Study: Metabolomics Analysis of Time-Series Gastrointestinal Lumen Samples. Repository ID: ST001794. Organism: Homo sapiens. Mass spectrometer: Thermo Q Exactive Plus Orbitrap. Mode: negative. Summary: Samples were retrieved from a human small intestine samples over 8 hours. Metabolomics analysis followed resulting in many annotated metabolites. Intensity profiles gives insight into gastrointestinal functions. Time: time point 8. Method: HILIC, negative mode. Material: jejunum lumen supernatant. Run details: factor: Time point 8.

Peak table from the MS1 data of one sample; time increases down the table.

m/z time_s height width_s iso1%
140.009 405 1.1e5 2 -
605.171 405 1.0e5 4 28
300.056 405 2.8e5 5 10
420.100 405 1.2e5 4 -
300.192 405 1.4e5 2 20
112.984 406 4.2e5 3 -
116.927 406 3.8e5 3 -
494.311 406 2.0e5 2 30
183.015 407 3.1e5 7 6
327.134 407 2.4e5 5 20
129.018 407 1.6e5 5 -
116.927 407 3.9e5 3 -
448.160 407 1.3e5 3 25
578.318 407 1.5e5 2 28
261.127 408 1.4e5 2 14
92.926 408 2.1e5 1 -
167.835 408 1.3e5 2 -
213.879 408 1.2e5 4 -
263.889 408 1.2e5 2 -
315.832 408 1.1e5 2 -
261.891 409 2.2e5 2 -
219.844 409 2.0e5 2 -
256.821 409 1.9e5 2 -
253.826 409 1.6e5 2 -
169.833 409 1.3e5 2 -
221.841 409 1.3e5 2 -
65.013 409 1.2e5 5 -
297.868 409 1.2e5 2 -
261.812 409 1.1e5 2 -
408.997 409 9.7e4 2 -
299.865 409 9.1e4 2 -
205.838 409 4.9e5 2 -
201.801 409 4.1e5 2 -
221.902 409 4.0e5 2 -
207.835 409 3.9e5 2 -
193.814 409 2.3e5 2 -
258.818 409 1.7e5 2 -
177.912 409 1.5e5 2 -
485.165 409 1.4e5 4 32
174.838 409 1.4e5 1 -
223.899 409 1.3e5 2 -
179.839 409 1.1e5 2 -
209.833 409 1.1e5 2 -
515.118 409 1.1e5 3 28
125.872 409 1.1e5 2 -
181.836 409 1.0e5 1 -
343.043 410 3.7e5 3 14
70.944 410 3.0e5 1 -
289.056 410 2.9e5 7 13
191.055 410 2.9e5 29 -
493.145 410 2.5e5 2 22
511.290 410 2.0e5 2 -
402.121 410 1.8e5 2 -
159.844 410 1.7e5 3 -
72.942 410 1.7e5 1 -
265.132 410 1.5e5 5 -
660.341 410 1.4e5 2 32
545.251 410 1.2e5 2 -
75.007 410 1.2e5 36 -
329.063 410 9.7e4 2 -
152.882 410 9.5e4 2 -
353.087 410 9.5e4 3 -
170.832 410 9.4e4 4 -
403.079 410 9.0e4 2 -
366.082 410 9.0e4 2 -
150.885 410 8.9e4 2 -
153.867 410 6.4e5 3 -
162.841 410 5.3e5 3 10
210.930 410 4.4e5 2 -
155.864 410 3.8e5 3 -
187.037 410 3.8e5 3 7
100.932 410 3.6e5 3 -
166.834 410 2.6e5 2 -
161.841 410 2.4e5 3 -
509.274 410 2.2e5 2 33
80.973 410 1.3e5 1 -
286.911 410 1.2e5 2 -
168.831 410 9.4e4 3 -
209.933 410 9.1e4 2 -
172.956 411 1.7e5 6 -
236.928 411 1.4e5 3 -
194.905 411 1.2e5 3 -
135.893 411 1.1e5 9 -
334.176 411 1.4e5 3 17
300.192 411 1.0e5 2 -
70.945 412 2.3e5 2 -
82.970 412 1.9e5 2 -
293.150 412 6.9e5 2 16
329.126 413 1.5e5 3 17
80.973 413 6.1e5 4 -
82.970 413 3.0e5 2 -
70.944 413 3.0e5 5 -
254.066 413 1.9e5 5 14
100.932 413 1.7e5 2 -
82.953 413 1.6e5 2 -
132.922 413 1.2e5 4 -
72.942 414 2.5e5 6 -
82.953 414 2.3e5 2 -
153.867 415 6.3e5 5 -
155.864 415 4.3e5 4 -
210.930 415 4.1e5 2 -
491.082 415 3.0e5 3 24
166.834 415 2.5e5 2 -
159.844 415 1.6e5 3 -
168.831 415 1.2e5 3 -
286.911 415 1.1e5 2 -
96.968 415 1.1e5 3 -
65.013 415 1.1e5 11 -
288.907 415 9.5e4 1 -
212.926 415 9.0e4 1 -
132.866 415 6.7e5 8 -
334.116 415 6.0e5 2 16
298.140 415 4.7e5 2 18
134.863 415 4.3e5 8 -
343.043 415 3.4e5 4 13
337.092 415 2.5e5 4 15
289.056 415 2.4e5 7 12
495.222 415 2.1e5 2 24
136.862 415 1.9e5 8 -
221.841 415 1.7e5 4 -
170.832 415 1.3e5 4 -
169.832 415 1.3e5 4 -
96.921 415 1.3e5 4 -
167.835 415 1.1e5 3 -
213.879 415 1.1e5 2 -
370.153 415 1.1e5 2 -
462.083 415 1.1e5 2 21
334.176 415 1.0e5 2 -
330.202 415 1.0e5 2 -
448.305 415 1.0e5 3 34
131.033 415 1.0e5 7 -
173.044 415 9.7e4 8 -
448.160 416 4.6e5 2 25
219.844 416 2.7e5 4 -
256.821 416 2.5e5 4 22
253.826 416 2.1e5 4 -
388.079 416 1.7e5 3 23
261.812 416 1.5e5 4 -
439.007 416 1.5e5 3 -
525.269 416 1.3e5 2 29
299.865 416 1.3e5 4 -
297.868 416 1.2e5 4 -
515.118 416 1.1e5 5 22
364.187 416 1.1e5 2 -
165.039 416 1.0e5 8 -
205.838 416 6.3e5 2 -
207.835 416 5.9e5 2 -
221.902 416 4.3e5 3 -
191.055 416 3.7e5 8 9
136.890 416 2.4e5 9 -
174.838 416 2.1e5 3 -
172.841 416 2.1e5 3 -
209.833 416 2.0e5 2 -
82.953 416 2.0e5 2 -
179.839 416 2.0e5 2 -
353.087 416 2.0e5 7 17
261.891 416 1.8e5 4 -
369.177 416 1.5e5 3 -
177.912 416 1.5e5 4 -
125.872 416 1.3e5 3 -
223.899 417 1.5e5 3 -
181.836 417 1.5e5 2 -
193.814 417 3.9e5 3 -
158.845 417 2.7e5 5 -
116.927 417 2.5e5 4 -
75.007 417 1.8e5 5 -
371.074 417 1.4e5 4 19
263.889 417 1.2e5 4 -
610.358 418 2.8e5 2 39
138.018 418 1.2e5 4 -
182.031 418 5.9e5 6 5
291.086 418 4.6e5 2 10
342.166 418 2.5e5 2 15
261.040 418 2.1e5 2 12
378.143 418 1.3e5 2 15
123.900 418 1.1e5 8 -
124.990 418 1.1e5 1 -
239.058 418 9.6e4 3 -
211.132 419 4.3e5 2 11
87.007 419 1.2e5 46 -
286.114 419 1.2e5 2 -
210.125 419 1.1e5 3 -
261.124 419 1.0e5 8 23
334.116 419 4.4e5 2 12
92.926 419 4.1e5 4 -
298.140 419 2.7e5 2 15
82.953 419 1.9e5 4 -
336.169 419 1.2e5 3 -
300.192 419 1.1e5 3 14
271.081 419 1.1e5 8 10
187.940 420 4.1e5 6 -
100.932 420 4.0e5 3 -
191.018 420 3.7e5 7 6
245.113 420 2.7e5 3 11
161.044 420 1.9e5 48 -
129.018 420 1.5e5 8 -
232.930 420 1.4e5 4 20
357.213 420 3.6e5 2 17
116.927 420 2.8e5 4 -
393.190 420 2.4e5 3 17
75.007 420 1.9e5 4 -
133.013 420 1.5e5 7 -
61.987 420 1.3e5 9 -
172.120 421 5.9e5 3 7
366.179 421 4.6e5 2 -
344.218 421 3.0e5 2 16
269.054 421 2.6e5 3 12
100.932 421 3.7e5 2 -
112.984 421 2.9e5 7 -
110.897 421 1.4e5 2 -
208.933 421 1.2e5 4 -
293.087 422 3.4e5 2 12
118.929 422 2.2e5 2 -
339.092 422 2.0e5 2 16
248.032 422 1.7e5 2 9
233.077 422 1.5e5 2 -
143.045 422 9.4e4 2 -
130.956 422 2.5e5 2 -
129.961 423 9.6e4 1 -
130.956 424 5.7e5 1 -
550.763 424 9.4e4 5 -
296.881 424 6.3e5 7 5
380.842 424 4.1e5 6 -
464.803 424 2.4e5 5 8
548.765 424 2.0e5 5 10
212.920 424 2.0e5 7 -
382.840 424 1.2e5 6 -
632.726 424 1.2e5 5 11
116.024 424 1.0e5 12 -
129.961 424 2.0e5 1 -
87.007 426 1.1e5 3 -
112.984 426 1.3e5 2 -
247.111 427 2.7e5 3 10
214.047 427 3.9e5 2 7
140.148 427 2.6e5 1 -
131.089 427 1.2e5 2 5
97.028 427 9.1e4 1 -
112.984 427 2.3e5 2 -
99.007 427 1.6e5 1 -
293.150 427 8.9e4 2 17
100.932 428 1.3e5 2 -
243.061 428 1.1e5 3 11
116.024 428 9.7e4 5 -
69.033 428 9.6e4 2 -
140.149 429 3.6e5 2 7
97.028 429 3.5e5 2 5
99.007 429 2.6e5 2 4
368.155 429 9.3e4 3 19
283.066 429 4.7e5 3 10
197.065 429 4.6e5 3 6
219.050 429 3.7e5 3 9
69.033 429 1.0e5 3 -
87.007 429 1.4e5 3 -
327.092 429 1.3e5 2 13
115.919 429 1.2e5 2 -
112.984 430 4.0e5 2 -
97.028 430 2.6e5 1 -
118.929 430 2.0e5 5 -
116.927 430 1.0e5 2 -
187.036 431 2.8e5 4 6
112.984 432 5.0e5 2 -
132.866 432 3.8e5 3 -
100.932 432 3.3e5 4 -
115.919 432 2.3e5 1 -
352.103 433 6.7e5 12 18
131.033 433 1.5e5 4 -
87.007 433 1.4e5 4 -
116.927 434 3.5e5 4 -
115.919 434 2.4e5 1 -
286.176 434 1.7e5 3 11
132.866 435 4.2e5 4 -
61.987 435 2.3e5 1 -
110.023 435 1.6e5 2 6
136.862 435 1.3e5 22 -
115.919 435 2.9e5 3 -
134.864 435 3.3e5 22 -
160.840 436 2.4e5 6 -
162.838 436 2.3e5 6 -
112.984 437 6.0e5 4 -
100.932 437 4.1e5 3 -
254.066 438 1.2e5 2 17
215.055 438 2.8e5 3 10
227.139 438 2.6e5 9 12
133.013 438 1.4e5 6 -
217.047 438 1.3e5 6 -
165.039 438 1.2e5 8 -
187.940 438 5.0e5 9 -
116.927 438 4.9e5 11 -
256.058 438 4.8e5 6 8
130.086 438 4.6e5 2 6
191.055 438 3.5e5 24 8
131.033 438 2.1e5 8 -
367.102 438 1.9e5 13 17
82.953 438 1.7e5 20 -
133.049 438 1.6e5 8 6
87.007 438 1.6e5 5 -
154.997 438 1.5e5 6 7
191.018 438 1.5e5 12 7
539.250 438 1.3e5 2 31
331.079 438 1.2e5 7 -
129.018 438 1.1e5 13 -
94.979 438 9.0e4 17 -
177.039 438 8.9e4 14 -
100.932 439 4.2e5 4 -
261.061 439 2.8e5 4 11
289.069 439 1.9e5 2 13
192.028 439 9.6e4 18 -
299.097 439 8.9e4 2 13
335.053 439 1.2e5 3 13
140.149 439 1.2e5 3 -
130.086 440 2.4e5 2 -
329.063 440 9.2e4 6 -
87.007 441 1.5e5 2 -
257.042 441 1.1e5 3 10
115.919 441 2.5e5 1 -
183.015 441 9.4e4 3 -
394.197 443 1.2e5 2 22
247.111 443 1.1e5 2 8
222.097 443 6.4e5 3 9
100.932 443 4.5e5 5 -
235.108 443 3.2e5 2 13
131.033 443 1.6e5 2 -
271.081 443 1.6e5 3 11
268.103 443 1.2e5 3 11
129.018 443 9.9e4 16 -
189.039 444 6.4e5 4 -
279.134 444 4.9e5 2 15
144.922 444 1.4e5 22 -
245.066 444 2.2e5 13 -
253.118 444 9.9e4 3 17
115.919 445 2.4e5 2 -
131.033 445 2.0e5 2 -
329.063 445 1.6e5 2 12
229.071 445 1.4e5 3 11
208.933 446 4.4e5 12 -
132.866 446 3.5e5 2 -
210.930 446 2.0e5 12 -
98.970 446 1.2e5 36 -
102.955 446 1.8e5 2 -
115.919 447 2.6e5 4 -
218.962 447 9.6e4 21 -
172.956 447 3.9e5 20 -
131.033 448 2.0e5 2 -
133.049 448 1.9e5 5 -
102.955 448 1.8e5 4 -
132.866 448 3.7e5 6 -
350.171 449 1.4e5 2 20
215.139 450 2.8e5 3 13
119.033 450 1.0e5 5 -
237.061 450 6.8e5 3 9
116.927 450 3.1e5 2 -
61.987 450 2.8e5 16 -
71.012 450 2.1e5 3 -
75.007 451 2.8e5 28 -
91.002 452 6.9e5 7 -
131.033 452 2.2e5 3 -
148.042 452 1.5e5 1 -
71.012 452 3.9e5 2 -
101.023 452 2.3e5 4 -
119.033 452 2.1e5 2 -
122.023 452 1.0e5 4 4
328.106 452 2.9e5 2 16
182.044 452 2.5e5 3 9
138.054 452 1.2e5 2 -
335.072 452 1.2e5 3 16
133.013 452 9.0e4 4 -
336.156 453 2.1e5 2 13
156.092 453 1.2e5 3 -
160.060 453 3.4e5 3 8
71.012 454 5.2e5 2 -
133.049 454 3.0e5 7 -
75.007 454 2.8e5 4 -
201.039 454 2.6e5 3 8
87.007 454 2.3e5 10 -
146.044 454 9.2e4 3 -
273.037 454 3.8e5 2 -
116.927 454 1.8e5 8 -
265.119 454 1.5e5 3 14
215.054 454 9.9e4 4 12
235.108 455 5.1e5 3 14
415.171 455 2.6e5 3 22
82.953 455 1.5e5 6 -
102.955 455 1.4e5 4 -
330.202 455 1.2e5 3 16
84.008 455 9.1e4 21 -
132.866 456 3.0e5 4 -
87.007 457 2.9e5 2 -
102.955 457 1.3e5 11 -
329.063 457 2.0e5 3 12
293.087 457 1.9e5 3 10
217.035 457 1.3e5 13 -
339.092 457 1.2e5 3 11
132.866 457 3.1e5 3 -
242.051 458 1.2e5 12 6
231.098 458 1.7e5 3 13
101.023 459 5.1e5 2 -
61.987 459 2.9e5 3 -
349.016 459 2.0e5 2 11
119.033 459 6.7e5 10 -
180.058 459 5.5e5 12 17
